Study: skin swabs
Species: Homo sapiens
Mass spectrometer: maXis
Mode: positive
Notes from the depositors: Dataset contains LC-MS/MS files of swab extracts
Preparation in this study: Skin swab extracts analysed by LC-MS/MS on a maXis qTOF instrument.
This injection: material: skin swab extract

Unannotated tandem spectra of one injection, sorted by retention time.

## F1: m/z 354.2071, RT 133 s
89.0642 11
116.0712 16
132.0990 20
160.0948 13
166.0492 9
205.1295 11
220.1547 11
222.1336 8
223.0698 13
223.0909 11
228.1108 13
255.1076 15
271.0925 10
289.2183 10
296.8807 11
310.1234 12
310.1851 100
311.1932 16
311.3270 4
327.2031 12
337.1946 10

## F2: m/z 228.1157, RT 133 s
110.0711 17
133.0982 13
186.9561 13
204.9603 11
228.1168 100

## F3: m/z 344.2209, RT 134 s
89.0535 6
133.0861 9
140.0697 7
177.1106 14
239.1419 6
308.1661 5
327.2024 100
328.2039 13
344.2198 10

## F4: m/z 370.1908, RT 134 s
116.0683 7
160.1000 12
174.1105 13
177.1135 3
221.1247 5
258.0105 6
293.1823 9
309.1565 3
324.1949 15
324.3295 3
325.2048 5
325.2460 2
325.3126 2
326.2042 7
327.1293 3
327.1954 31
327.6561 2
327.7994 5
336.1615 6
336.2024 14
342.2082 6
350.2180 6
351.2100 8
354.2150 7
367.8674 4
368.1661 5
370.1952 100

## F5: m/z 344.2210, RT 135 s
89.0584 9
133.0843 10
177.1124 6
327.2002 100
328.2036 14
344.2259 13

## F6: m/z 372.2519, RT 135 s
116.0676 33
133.0826 8
159.0761 7
160.0965 23
161.0942 9
204.1192 9
205.1007 10
239.1528 6
248.1526 5
249.1550 7
283.1698 5
309.1491 8
310.1832 7
325.1862 8
326.2190 23
327.2014 100
328.2012 31
336.1913 8
354.2112 62
355.2178 14
370.1893 10

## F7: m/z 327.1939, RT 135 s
89.0560 81
89.1108 6
133.0843 100
175.0782 18
177.1082 63
179.1213 5
219.1168 20
221.1355 46
239.1733 20
263.1481 10
265.1545 21
267.1884 16
270.0199 17
283.1714 16
287.2881 13
291.0336 14
310.1833 24

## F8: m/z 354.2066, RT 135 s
116.0678 32
133.1037 24
160.0960 62
161.1064 21
175.0978 20
183.0485 27
204.1234 71
220.1548 19
227.0787 20
228.1108 18
237.1101 12
238.1605 21
248.1462 100
330.9229 22
332.1035 16
336.2035 41
337.2139 29
352.1355 19
352.1756 16

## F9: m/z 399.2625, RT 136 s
131.0925 8
160.0943 17
189.0506 6
200.0504 9
204.1210 24
248.1448 5
262.1674 8
336.2035 16
337.2153 9
354.2086 100
355.2116 12
356.1737 5
363.0694 5
364.2029 5
368.2199 6
380.1530 4
383.2141 5

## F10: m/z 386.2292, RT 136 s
133.0800 25
202.1220 22
219.0985 26
219.1281 22
235.1277 33
281.9965 23
296.9589 11
317.1628 22
323.1591 7
326.2162 12
327.0056 34
340.1907 26
341.1885 100
350.1979 26
354.2210 47
368.1854 27
368.2202 23
368.2657 23
371.3376 31
384.1523 16
384.2054 63

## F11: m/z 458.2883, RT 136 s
143.1185 4
176.1270 13
219.1299 3
220.1511 8
221.1428 1
239.1510 2
264.1778 12
308.2115 9
310.1552 4
311.2151 5
318.1419 5
325.1761 4
327.2221 5
343.1522 2
360.1176 1
377.2612 2
387.9787 3
393.1858 3
394.2282 3
418.0919 4
441.7940 3
446.9005 5
454.7251 2
456.0536 3
458.2911 100

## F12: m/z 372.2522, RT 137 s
133.0846 4
150.1112 3
160.0997 3
177.1064 6
230.1519 4
258.1476 4
326.2068 4
327.2004 75
328.2032 11
328.2428 9
329.2018 4
336.1935 3
337.2032 4
354.2142 14
355.1532 4
372.2568 100

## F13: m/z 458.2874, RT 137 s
189.1197 7
239.1367 7
246.1455 6
255.0142 8
288.1393 4
308.1968 6
384.2057 6
396.2696 9
412.2277 7
412.6821 1
423.1948 5
425.1888 10
456.2622 5
458.2924 100

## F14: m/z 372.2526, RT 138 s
86.1024 5
120.0623 5
133.0893 8
177.1095 9
250.0503 3
283.1664 4
319.1543 5
326.1729 4
326.2045 4
327.1978 78
328.2087 12
329.2203 3
338.2048 4
354.2101 24
355.1636 4
357.2063 4
372.2562 100

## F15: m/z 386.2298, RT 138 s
130.0924 40
146.0781 27
174.1079 29
186.1143 26
190.1046 34
191.0284 34
249.0882 30
278.1584 31
307.1786 27
327.0751 17
327.1538 23
327.2037 32
341.1761 85
350.2228 55
367.2010 33
386.2292 100

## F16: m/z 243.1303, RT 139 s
86.0931 25
109.0615 24
129.0591 16
129.0844 8
132.0977 10
169.1261 12
197.1256 66
197.2508 4
201.1949 9
226.1277 17
243.1340 100

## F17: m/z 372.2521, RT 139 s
133.0845 6
177.1090 8
327.1990 84
328.1996 11
354.2199 4
355.1614 4
355.2086 4
372.2571 100

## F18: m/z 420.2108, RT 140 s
247.1187 100
358.2062 58
418.2579 51

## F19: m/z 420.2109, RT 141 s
124.0307 75
191.1236 62
297.0960 97
301.1606 22
323.1811 59
356.7026 100
363.1277 97
375.2215 80

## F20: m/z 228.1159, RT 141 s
153.1135 14
162.9086 11
193.0083 10
228.1160 100

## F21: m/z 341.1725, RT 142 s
103.0334 28
103.0688 4
105.0234 22
131.0703 54
133.0809 51
151.0921 20
163.0929 21
174.1437 19
207.1154 19
235.1145 16
252.1526 18
295.1786 18
299.8772 12
313.1773 22
323.1681 18
327.1975 100
341.1739 27

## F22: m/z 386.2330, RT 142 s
89.0560 6
190.0285 6
235.1157 12
249.1004 4
250.1132 7
283.1828 5
284.1733 5
295.1727 4
306.1837 7
323.1643 6
323.2325 5
325.1250 4
340.0287 4
341.1754 53
341.2423 6
342.1516 7
343.1750 7
348.1544 5
350.1768 4
350.2231 5
368.2367 5
369.2239 5
370.1978 4
386.2383 100

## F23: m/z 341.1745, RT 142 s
87.0446 29
103.0395 58
103.0581 21
125.0948 16
133.0823 76
147.0649 19
163.0937 16
171.0934 23
174.1442 5
175.0932 14
207.1221 30
209.1387 20
210.1093 14
221.1339 18
235.1083 16
239.1376 10
295.1780 19
297.2085 18
315.8209 10
323.1689 22
325.1750 14
341.1734 100

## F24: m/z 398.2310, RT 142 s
132.1005 18
133.0877 22
160.0797 9
160.0921 11
181.0834 15
204.1180 22
204.1400 20
205.1264 22
248.1466 43
253.1130 13
265.1313 14
289.1699 19
290.2188 11
292.1703 21
308.2011 10
318.1862 15
336.1998 19
338.2145 17
351.3473 6
352.1942 20
354.1974 32
355.1599 17
355.2092 17
370.2496 28
380.2255 11
382.2035 37
383.2004 14
398.2321 100

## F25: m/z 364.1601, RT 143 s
81.0320 20
161.0540 26
182.0775 31
261.1212 6
261.1533 5
278.8162 14
305.1534 100
306.2433 29
333.7941 9
357.8552 10
362.1787 23

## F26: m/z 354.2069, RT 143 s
132.1030 40
170.0238 30
177.1106 36
207.8752 17
246.9306 24
248.1697 38
273.0977 33
283.1708 28
290.1603 56
300.1736 26
326.2175 100
331.2941 27
352.2324 18

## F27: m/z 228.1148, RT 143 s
151.0772 89
188.8769 100

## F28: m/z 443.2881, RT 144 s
116.0669 4
160.0984 7
204.1176 39
205.1215 8
221.1539 4
228.1147 6
248.1475 16
264.1704 4
292.1782 7
327.2092 4
336.2100 4
370.2443 14
380.2151 6
392.2402 7
398.2346 100
399.2567 7

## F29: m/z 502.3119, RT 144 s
116.0308 62
129.1001 64
167.1022 44
207.0533 59
220.1502 48
232.0771 59
249.1420 53
263.1493 34
302.8768 38
308.2073 49
330.9488 37
343.1142 63
352.2313 100
368.8922 45
388.0360 39
402.7712 57
419.0807 33
419.1369 48
441.2637 35
481.2178 53
486.2627 37
500.2870 53

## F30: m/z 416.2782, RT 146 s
120.0762 2
131.0682 3
133.0859 5
177.1098 5
187.0687 3
204.1163 2
215.1217 2
219.1233 2
221.1370 2
224.0901 2
265.1573 4
327.1985 2
371.2281 44
372.2076 3
372.2285 5
373.2470 3
380.2321 3
381.2321 2
398.2326 10
398.2640 6
399.2232 3
401.2196 2
416.2834 100

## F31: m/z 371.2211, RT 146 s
89.0586 24
91.0832 5
133.0841 30
175.0642 4
175.0977 4
177.1101 7
210.2401 2
221.1254 5
291.1247 3
301.2077 3
309.1491 3
312.1518 5
324.1957 3
327.2030 7
327.2758 6
329.0577 5
330.2371 4
337.1855 3
355.1490 4
355.2163 4
369.2118 7
371.2255 100

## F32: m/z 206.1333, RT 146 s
102.0516 13
170.1140 12
188.1309 31
206.1364 100

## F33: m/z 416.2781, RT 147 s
133.0834 12
134.0876 3
135.0780 2
147.0610 3
176.1224 3
177.1196 4
215.8580 2
220.1478 3
228.1120 2
267.1771 3
291.9988 2
307.0844 4
323.0008 2
324.0079 2
353.1756 6
353.2152 3
354.1704 3
358.0611 2
369.3102 3
370.2354 1
371.2272 32
372.2328 10
372.7254 1
398.2331 16
399.2414 3
412.2166 3
414.2504 1
416.2836 100

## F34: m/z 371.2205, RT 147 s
86.0516 14
89.0569 37
131.0668 19
133.0835 45
134.0874 26
136.0788 21
142.0418 11
144.1209 14
175.0951 23
177.1095 100
179.0403 11
179.1194 16
182.0651 16
220.1506 24
221.1331 48
222.1408 35
249.0655 11
249.1606 16
283.1757 41
309.1943 19
316.8654 15
324.9800 16
326.1596 18
327.1967 43
354.1125 13
356.1742 18
356.8789 24
369.1609 21

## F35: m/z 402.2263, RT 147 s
103.0367 33
131.0651 6
133.0872 13
147.0642 8
177.1026 14
191.0851 11
219.1208 6
228.1192 5
265.1674 9
281.1550 7
319.1425 10
328.1235 7
339.1947 8
341.1505 7
342.0714 4
358.8784 7
361.2525 6
371.2323 8
385.2070 100
386.2024 37
387.2119 8
402.2319 57

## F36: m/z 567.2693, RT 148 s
130.0483 25
137.0410 35
141.0942 40
175.1105 28
211.1045 100
212.1102 47
215.1508 27
216.0891 25
229.1160 90
239.1509 30
257.1533 28
259.0998 27
306.1933 27
322.1360 91
328.1458 27
339.1633 65
365.1287 25
369.1682 73
369.2044 44
386.2007 91
435.2367 28
438.2770 28
448.2036 36
525.3177 29
544.0721 34
550.2532 43
550.2744 43
567.2740 95

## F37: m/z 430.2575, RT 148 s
125.0572 26
131.0470 21
133.0831 22
148.0995 14
159.0700 21
174.1037 18
175.0954 16
175.1147 24
187.0735 25
189.1211 19
191.1093 20
218.1381 58
228.1199 30
261.0667 25
306.1940 34
332.8522 16
340.2075 12
350.0305 15
350.2043 10
354.1204 17
385.2022 100
394.2501 46
395.1692 13
411.2232 51
412.2669 58
413.2563 18
428.2536 22
428.7177 14

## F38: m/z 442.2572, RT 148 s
160.0949 50
168.0762 30
176.1237 16
183.1128 17
204.1180 100
220.1479 17
248.1448 52
255.1155 18
292.1691 45
293.1740 13
308.1890 13
331.1341 12
333.1840 15
336.1967 41
337.1973 15
344.9255 16
347.8841 13
370.2293 17
371.2630 19
380.2040 16
380.3145 20
383.2603 16
396.2604 11
398.2348 17
408.2136 29
414.2719 18
424.2470 43
425.2895 13

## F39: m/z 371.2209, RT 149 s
89.0583 39
109.0628 4
133.0841 100
134.0862 5
136.0721 4
147.0633 4
177.1098 73
221.1344 19
260.1481 4
263.1443 8
265.1630 5
268.1032 5
283.1779 8
327.1967 16
328.1967 5

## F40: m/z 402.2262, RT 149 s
103.0359 36
104.0403 12
120.0750 6
129.0996 12
133.0699 12
133.0812 13
143.1125 14
177.0493 13
178.1145 13
191.0867 15
209.1369 9
226.1550 14
235.1124 44
297.1503 8
298.1613 15
312.1732 11
333.9998 7
341.1628 6
360.9924 5
363.0188 7
367.2013 6
371.2399 12
385.2070 100
386.1388 7
386.2153 15
387.2365 6
400.2352 10
402.2294 63

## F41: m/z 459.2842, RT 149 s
98.0587 6
146.0811 4
160.0938 8
174.1137 9
177.1175 4
190.8473 4
204.1199 13
218.1331 9
248.1496 30
260.0467 5
262.1591 13
266.1640 4
281.0165 4
292.1768 4
293.1726 4
306.1857 12
307.1933 4
327.2072 4
336.1958 9
380.2154 8
398.2379 4
412.2545 11
424.2541 7
442.2635 100
442.3657 5
443.2725 10
457.2793 5

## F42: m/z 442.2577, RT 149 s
132.1060 17
160.0992 23
177.1093 16
204.1167 59
205.1397 15
220.1470 28
248.1488 65
262.1602 12
264.1783 22
292.1815 35
336.1959 27
338.2164 18
350.2163 13
354.2292 14
359.2460 12
380.1961 12
387.0949 12
397.2198 20
398.2300 77
398.2732 12
399.2371 23
409.1597 13
415.2746 16
415.9720 14
424.2588 14
424.2936 14
426.2229 13
442.2620 100

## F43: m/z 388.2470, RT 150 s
89.0581 7
133.0839 10
177.1095 10
371.2276 100
372.2295 15
388.2526 29

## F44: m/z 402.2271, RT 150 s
103.0380 20
131.0679 7
133.0854 10
177.1116 11
339.2038 7
385.2086 100
386.2111 14
402.2318 41

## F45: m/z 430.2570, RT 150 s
86.0993 32
89.0623 42
133.0839 70
173.0765 20
173.1287 34
177.0941 28
180.1129 26
208.1322 38
218.1424 25
228.1200 41
238.0764 29
238.1092 38
248.1066 27
265.1853 26
274.9497 19
281.0118 26
285.2054 25
331.1783 21
339.1623 26
339.2533 29
343.1298 37
349.6639 30
364.1701 21
385.2041 100
393.1530 33
411.2100 38
412.2520 95
428.2499 32

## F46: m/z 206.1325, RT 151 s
145.9301 32
170.1238 40
188.0958 35
188.1248 100

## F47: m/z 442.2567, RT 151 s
114.0816 10
116.0690 22
155.1511 10
160.1015 18
186.1189 12
204.1148 41
207.0294 9
220.1509 23
248.1507 85
249.1539 44
264.1823 23
269.1382 9
292.1712 100
308.2222 9
309.2013 13
310.2209 16
323.1341 9
336.2065 29
338.2123 11
358.2367 9
379.8374 10
380.2271 22
398.1937 13
398.2310 21
408.2210 11
414.2685 23
424.2401 19
425.2603 10

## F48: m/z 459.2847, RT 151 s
160.0940 13
204.1199 25
248.1451 17
292.1736 13
336.2008 15
380.2287 6
424.2493 13
442.2632 100
443.2693 23
444.2820 6

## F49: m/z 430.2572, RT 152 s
87.0402 18
129.0540 20
139.1178 10
198.1600 14
218.1391 15
220.1448 12
225.1160 17
228.1193 17
228.1686 17
254.9093 16
271.0182 12
279.1339 24
301.1356 23
339.1914 18
342.1917 25
364.2620 15
375.2144 10
385.2038 100
385.8573 13
386.2099 28
389.0182 11
412.2063 26
412.2526 41
415.2404 15
421.1311 14
428.1419 10
428.2682 12
430.2574 77

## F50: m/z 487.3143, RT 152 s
117.0477 10
168.0310 8
177.1181 7
204.1210 44
205.1233 17
211.0275 16
213.1561 14
248.1470 58
249.1515 29
260.1407 14
264.1816 19
266.1857 15
278.1635 8
283.1750 8
292.1752 32
333.0248 12
336.1983 26
380.2216 8
395.9811 9
414.2646 17
424.2489 20
425.2621 9
431.2191 8
442.2648 100
443.2676 70
444.2716 28
472.2727 16
484.2088 10

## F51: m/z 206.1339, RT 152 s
103.0732 49
188.1317 100
